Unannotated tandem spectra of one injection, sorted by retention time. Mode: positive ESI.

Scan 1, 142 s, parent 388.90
strong (>30%): 354.89 274.90 332.87 368.89 256.89 290.91 348.86 302.88 295.58 372.90 279.89 341.54 370.88 310.87 331.88 312.91 330.89 287.87

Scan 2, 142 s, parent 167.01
strong (>30%): 116.93 143.49 133.96 89.95 97.97 108.96 111.95 153.02 134.94 140.89 162.91
medium (5-30%): 134.25 164.96

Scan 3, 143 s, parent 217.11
strong (>30%): 200.00 200.95 146.98 214.92 144.08 156.96 138.54 166.00 122.96 144.00 177.97 210.95 176.98 181.99 139.96 191.45 135.98 157.97

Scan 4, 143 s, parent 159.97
strong (>30%): 115.97 106.97 89.45 135.97 108.96 124.95 144.48 140.96 101.95 146.08 122.95 128.95 152.95
medium (5-30%): 118.88 145.15 136.93

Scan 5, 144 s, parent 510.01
strong (>30%): 388.90 489.31 406.48 427.55 332.98 406.90 343.39 372.90 412.58 295.16 435.84 473.84 406.80 395.49 380.20 370.89 402.32 456.80

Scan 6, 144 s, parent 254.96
strong (>30%): 234.95 254.97 236.95 216.93 252.95 198.92 149.90 200.93 158.93 183.92 249.45 150.92 196.43 206.42 211.92 195.94 95.08 133.91

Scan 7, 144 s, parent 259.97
strong (>30%): 236.95 142.99 200.92 218.94 124.97 133.98 216.93 212.92 254.96 199.93
medium (5-30%): 194.91 198.92 116.93 201.94 115.97 97.96 178.41 88.96

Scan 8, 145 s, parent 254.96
strong (>30%): 234.95 216.93 252.95 200.93 254.96 183.91 198.95 236.94 213.42 218.94 230.93 168.88 199.94 176.90 134.98 153.06 252.21 195.94

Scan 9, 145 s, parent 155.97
strong (>30%): 133.98 124.97 106.96 116.93 120.94 88.95 134.98 98.96 151.99 111.96 97.96 135.94 146.97 138.95 107.96 120.93 142.99 107.46

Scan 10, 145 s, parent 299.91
strong (>30%): 260.92 242.92 232.94 249.94 214.92 237.93 278.40 269.92 204.96 162.01 233.90 118.00 248.94 253.43 271.92 234.89 269.41 224.45

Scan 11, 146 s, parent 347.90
strong (>30%): 260.92 251.92 269.91 301.00 218.93 249.95 268.90 256.00 299.90 154.06 231.94 259.88 291.41 252.41 297.90 302.89 303.87 306.89

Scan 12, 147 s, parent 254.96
strong (>30%): 198.92 234.95 218.94 236.95 200.93 97.99 252.95 235.95 183.91 158.93 254.96 177.93 190.42 239.94 176.90 138.94 216.94 230.93

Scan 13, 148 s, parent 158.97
strong (>30%): 133.98 116.93 134.94 120.04 115.97 89.45 106.96 117.93 142.99 119.96 141.53 88.95 124.97 97.96 134.98 125.48 156.96 104.94

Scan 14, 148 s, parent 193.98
strong (>30%): 134.94 116.93 152.95 140.96 168.93 174.98 170.92 157.97 176.98 120.95 148.93 104.01 156.96 130.54 176.89 168.96 135.95 107.05

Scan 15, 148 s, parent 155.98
strong (>30%): 133.98 124.97 106.97 134.48 97.96 115.97 142.98
medium (5-30%): 125.47 134.94 128.96 134.98 152.95 116.93 124.05 143.49 89.45 122.06 138.95

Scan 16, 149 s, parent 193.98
strong (>30%): 116.93 134.94 134.98 179.92 110.07 152.96 176.98 102.95 168.93 117.93 120.94 163.97 116.95 134.90 140.96 154.95 154.99 172.89

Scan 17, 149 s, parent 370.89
strong (>30%): 354.89 191.94 240.90 336.36 152.96 234.87 252.41 320.89 105.07 332.93 353.38 181.11 274.90 289.90 306.36 235.90 254.87 283.20

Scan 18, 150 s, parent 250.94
strong (>30%): 234.94 216.93 136.95 200.95
medium (5-30%): 164.93 182.94 162.94 185.14 217.44 124.39 190.93 174.44 194.91 99.99 168.96 172.45 166.03 230.93

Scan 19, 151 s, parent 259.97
strong (>30%): 236.95 200.93 219.93 133.98 216.93 212.93 198.91 234.94 254.96 142.99 156.42 187.42 126.94 125.47 210.45 201.93 252.41 136.97

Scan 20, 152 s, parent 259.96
strong (>30%): 200.93 236.95 254.96 142.99 234.95 237.95 115.97 134.94 218.94 220.17 177.90
medium (5-30%): 152.96 98.46 134.10 212.93 194.91 240.04 217.94

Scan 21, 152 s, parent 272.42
strong (>30%): 251.91 222.95 214.92 118.00 239.90 216.97 269.93 202.96 165.00 204.93 219.41 229.94 270.42 242.91 147.00 224.90 213.93 227.83

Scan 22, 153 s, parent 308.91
strong (>30%): 251.91 260.91 269.92 267.92 240.88 248.95 169.42 300.41 253.60 270.42 299.91 301.90 245.90 233.90 111.11 153.97 281.89 292.91

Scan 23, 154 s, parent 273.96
strong (>30%): 212.93 186.92 216.94 134.94 158.93 203.91 108.42 251.91 174.93 147.93 203.94 214.94 270.41 204.94 197.90 222.93 176.92 194.91

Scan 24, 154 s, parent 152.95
strong (>30%): 116.93 134.94
medium (5-30%): 152.96 136.11 118.94 124.01 128.91 144.04 117.93 135.94 124.98 128.96 130.84 100.94

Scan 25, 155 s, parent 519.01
strong (>30%): 451.50 480.48 511.28 466.81 363.33 498.49 404.83 381.45 421.03 426.16 226.59 404.54 442.48 434.85 507.52 464.82 399.22 394.86

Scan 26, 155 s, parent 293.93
strong (>30%): 269.93 134.95 206.44 270.94 278.90 218.94 230.93 248.95 260.91 280.93 232.91 242.90 191.94 207.96 215.89 222.43 216.96 237.85

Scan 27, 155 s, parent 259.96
strong (>30%): 236.95 200.93 218.94 234.95 198.92 254.96 127.94 134.48 194.91 203.94 204.01 124.97 231.94
medium (5-30%): 125.98 142.99 160.90 195.91 236.90

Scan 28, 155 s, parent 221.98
strong (>30%): 116.93 134.94 170.97 101.95 193.96 156.48 165.94 122.95 130.08 211.94 192.96 200.43 209.44 213.92 115.02 162.94 135.94 158.97

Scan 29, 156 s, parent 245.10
strong (>30%): 212.93 117.83 204.91 187.96 199.93 239.94 168.92 185.92 234.95 155.92 184.95 194.45 98.00 240.94 177.40 208.44 213.93 170.94

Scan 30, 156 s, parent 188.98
strong (>30%): 122.95 100.96 182.47 88.95 152.93 176.98 97.96 134.94 101.95 138.97 108.90 116.93 118.94 150.12 140.95 140.97 153.02 120.95

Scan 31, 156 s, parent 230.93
strong (>30%): 191.94 168.93 200.94 107.97 201.94 135.94 164.93 217.44 195.92 203.45 182.94 190.93 194.96 183.94 230.93
medium (5-30%): 140.92 97.99 121.96

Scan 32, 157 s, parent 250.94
strong (>30%): 216.93 164.97 234.95 158.93 194.91 230.93 200.95 180.93 190.94 229.44 190.92 232.42 191.95 224.45 204.93 201.45 215.97 124.02

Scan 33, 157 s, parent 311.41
strong (>30%): 294.92 238.92 269.91 260.92 242.92 271.91 266.42 270.42 187.02 248.91 217.41 276.91 233.90 247.37 252.95 295.93 166.05 252.90

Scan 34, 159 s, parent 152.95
strong (>30%): 134.94 116.93
medium (5-30%): 138.94 145.97 137.11 116.95 124.02 128.96 118.93 152.96 118.86
weak (<5%): 120.21

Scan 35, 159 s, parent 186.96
strong (>30%): 134.98 97.99 176.98 134.94 142.99 138.96 153.97 126.97 140.96 136.08 124.98 160.97 107.96 114.92 115.97 134.48 122.95 116.95

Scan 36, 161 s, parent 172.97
strong (>30%): 156.96 133.98 138.95 170.96 142.99 134.94 124.98 136.94
medium (5-30%): 119.08 143.49 88.95 106.97 117.93 163.97 115.97 97.96 132.94 132.00

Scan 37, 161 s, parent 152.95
strong (>30%): 116.93 134.94 117.93 151.13 101.95 116.06 136.10 153.01
medium (5-30%): 152.97

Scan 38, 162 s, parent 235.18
strong (>30%): 200.93 216.94 234.95 199.92 208.94 182.93 223.94 117.07 193.00 218.94 221.93
medium (5-30%): 107.06 174.50 104.01 160.91 186.55 101.95 148.95

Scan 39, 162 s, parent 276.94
strong (>30%): 134.94 162.94 194.91 152.95
medium (5-30%): 231.05 220.94 101.95 164.93 180.95 252.45 118.95 198.96 199.89 117.93 192.91 193.91 212.92 188.09

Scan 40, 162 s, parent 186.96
strong (>30%): 110.07 158.97 97.99 97.97 118.46 126.97 156.97 146.06 125.48 135.48 138.10 174.99 134.48 143.99 122.01 177.99 71.91 125.97

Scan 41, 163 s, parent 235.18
strong (>30%): 234.94 200.93 168.92 218.94 178.92 201.92 198.92 185.93 152.95 200.95 182.94 165.43 167.92 135.94 142.92 183.94 222.93 138.92

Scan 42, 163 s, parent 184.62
strong (>30%): 110.07 97.97 124.97 144.00 133.98 116.97 134.98
medium (5-30%): 93.04 126.97 125.98 142.98 176.98 159.97 97.99 169.95 130.94 116.94 115.97

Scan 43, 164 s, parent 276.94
strong (>30%): 134.94 116.93 212.93 188.07 207.88 240.44 260.97 194.91 180.95
medium (5-30%): 105.07 162.93 228.93 99.99 164.05 130.10 190.91 252.98 203.92

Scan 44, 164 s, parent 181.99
strong (>30%): 133.98 110.07 124.97 116.93 128.94 122.95 138.93
medium (5-30%): 97.97 142.99 115.97 160.91 101.95 176.98 138.95 156.97 132.69 150.96 104.01

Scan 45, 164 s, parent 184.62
strong (>30%): 110.07 133.98 124.97 134.98 97.97
medium (5-30%): 113.97 115.97 97.99 93.05 101.95 106.96 140.96 163.97 164.93 98.97 107.96 126.97 136.95

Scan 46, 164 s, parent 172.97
strong (>30%): 156.96 138.96 133.98 115.97 116.93 124.97
medium (5-30%): 134.94 117.96 134.48 142.98 88.96 144.00 163.97 131.95 132.01 148.02 112.96 144.48

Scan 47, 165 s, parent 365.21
strong (>30%): 323.87 129.10 138.06 262.14 185.17 142.11 213.16 244.13 157.10 185.09
medium (5-30%): 206.93 337.90 334.15 268.90 282.91 216.12 262.67 245.12

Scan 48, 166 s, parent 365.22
strong (>30%): 262.14 157.10 298.89 237.13 333.18 300.89 185.16 284.13 323.38 169.10 205.03 295.09 304.96 349.42 256.13 330.40 206.09 303.15

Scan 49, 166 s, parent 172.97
strong (>30%): 133.98 138.95 172.97 142.98 115.97 156.96 116.93 132.00 166.96 152.95 99.96 106.96 97.07 134.98 97.96 124.98 150.01 154.98

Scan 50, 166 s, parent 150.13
strong (>30%): 135.10 150.13 134.10 120.08
medium (5-30%): 121.09 136.11 104.05 136.13 116.93 119.97 133.07 134.95 119.07 122.02 135.17 134.80 121.88 120.28

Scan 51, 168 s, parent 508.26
strong (>30%): 448.23 388.90 222.13 357.68 393.91 258.15 372.17 377.86 414.46 436.18 415.06 466.58 353.87 370.15 404.37 466.24 404.32 388.11

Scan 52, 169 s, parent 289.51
strong (>30%): 175.12 230.93 171.11 214.92 129.10 191.94 273.89 97.99 218.94 187.15 204.12 220.93 251.94 146.08 248.92 278.62 142.12 156.42

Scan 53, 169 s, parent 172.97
strong (>30%): 134.94 156.97 138.95 142.99 97.96 116.93 107.96 115.97
medium (5-30%): 143.99 101.00 107.46 124.97 102.49 164.46 134.48 129.03 145.95 154.95

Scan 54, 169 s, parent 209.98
strong (>30%): 158.97 133.98 140.96 115.97 97.96 124.97 142.98 106.96 176.98 154.96 122.95 194.91 88.95 152.95
medium (5-30%): 120.94 127.94 136.95 155.97

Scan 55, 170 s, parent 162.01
strong (>30%): 133.98 124.97
medium (5-30%): 106.96 152.95 97.96 116.93 115.97 142.99 134.05 128.96 88.95 148.95 120.94 134.94 101.95 112.99 135.94 115.98

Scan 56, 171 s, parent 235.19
strong (>30%): 134.10 86.10 172.12 144.08 173.10 117.06 135.10 132.08
medium (5-30%): 134.94 150.09 198.92 182.92 186.93 218.94 105.07 168.93 200.93 230.94

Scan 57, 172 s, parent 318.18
strong (>30%): 251.15 166.06 129.11 293.44 138.06 110.07 238.39 258.91 271.69 244.91 261.53 169.03 261.91 270.90 303.14 296.91 131.09 154.57

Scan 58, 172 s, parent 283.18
strong (>30%): 236.91 252.95 156.42 215.89 206.90 167.08 251.91 259.93 269.93 278.93 224.88 194.95 234.40 216.92 217.91 224.43 240.93 261.07

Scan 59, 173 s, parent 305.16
strong (>30%): 305.16 245.89 227.89 265.57
medium (5-30%): 259.92 209.89 222.90 241.40 237.88 141.10 144.06 251.91 194.91 181.42 280.94 195.01 202.04 272.43

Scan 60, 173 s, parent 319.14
strong (>30%): 319.14 254.87 173.60 272.89 234.45 260.91 196.99 270.90 195.91 204.42 149.03 230.93 245.90 270.43 145.99 192.97 274.90 234.91

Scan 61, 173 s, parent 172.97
strong (>30%): 156.96 138.95 133.98 134.95 132.01
medium (5-30%): 124.97 166.62 116.97 126.04 131.28 149.98 156.99 116.93 169.95 128.98 113.00 163.96 142.99

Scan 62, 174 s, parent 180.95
strong (>30%): 122.95 116.93 171.99 135.95 159.97 150.96 152.96 158.97 60.82 177.91 140.96 156.97 168.90 117.03 176.98 134.94
medium (5-30%): 130.96 99.01

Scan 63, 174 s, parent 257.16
strong (>30%): 200.93 216.93 236.95 163.97 117.02 173.93 235.95 237.07 155.92 214.92 151.07 192.44 109.08 201.94 125.48 158.45 200.99 101.96

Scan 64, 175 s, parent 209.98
strong (>30%): 176.98 158.97 124.97 142.99 133.98 122.95 134.94 140.96 116.93 106.96 135.48 138.97 116.47 154.95 115.97 126.04 118.94 89.45

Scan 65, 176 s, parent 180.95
strong (>30%): 116.93 122.95 145.97 159.97 139.96 158.97 135.46 156.07 101.95 137.98 97.97 152.95 176.98 113.97 117.93 170.96 124.94 156.98

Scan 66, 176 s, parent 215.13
strong (>30%): 200.95 116.93 140.96 164.93 165.92 134.48 155.92 175.93 200.99 98.95 200.01 118.92 144.97 136.96 194.91 104.96 109.01 173.94

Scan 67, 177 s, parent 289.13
strong (>30%): 289.13 230.94 200.93 202.10 264.92 199.93 270.42 212.43 193.95 156.89 118.94 132.10 245.90 260.54 138.03 178.10 183.89 263.91

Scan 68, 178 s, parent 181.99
strong (>30%): 122.95 133.98 157.00 158.97 134.94 174.98 124.97 160.90 129.96 142.98 156.98 101.95 125.06 115.97 163.02 170.97 136.96 118.97

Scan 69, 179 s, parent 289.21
strong (>30%): 289.13 188.07 102.05 230.93 287.15 277.46 289.17 283.14 129.10 233.14
medium (5-30%): 126.13 242.07 227.59 118.00 209.55 248.01 195.11 251.91

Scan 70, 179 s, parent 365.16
strong (>30%): 363.16 298.91 305.16 323.87 305.86 365.17 272.89
medium (5-30%): 246.02 289.45 247.89 315.87 299.85 338.15 232.44 232.94 312.89 130.09 313.39

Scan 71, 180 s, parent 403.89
strong (>30%): 129.10 237.14 356.15 351.23 238.14 371.71 350.22 305.41 334.38 338.89 344.89
medium (5-30%): 281.59 157.10 322.91 350.92 139.09 143.12 275.87

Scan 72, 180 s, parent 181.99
strong (>30%): 152.96 176.98 140.96 133.98 122.95 120.96 115.97 107.46 127.48 100.93 122.07 156.96 132.95 142.99 106.96 172.97 97.96 122.64

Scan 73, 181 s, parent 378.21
strong (>30%): 333.19 328.68 227.10 159.09 319.14 312.92 147.11 199.11 347.17 280.15 132.08 197.13 324.15
medium (5-30%): 126.06 294.90 275.91 255.63 212.92

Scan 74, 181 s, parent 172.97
strong (>30%): 156.96 133.98 138.95 132.00 106.97 134.94 142.98 152.95 125.48 117.48 143.98 143.49 97.96 149.53 150.02 133.96 116.93 141.03

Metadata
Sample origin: Homo sapiens
Mass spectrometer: maXis
Preparation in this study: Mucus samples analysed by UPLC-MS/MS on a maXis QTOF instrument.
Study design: Mucus samples from cystic fibrosis patients (paired lung and sinus), non-CF sinusitis patients and healthy controls were profiled by LC-MS/MS. The design allows comparing sample site (lung vs sinus) within patients.
This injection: material: sinus mucus
Study: CF sinusitis samples
Keywords: cystic fibrosis, sinusitis, sputum
Repository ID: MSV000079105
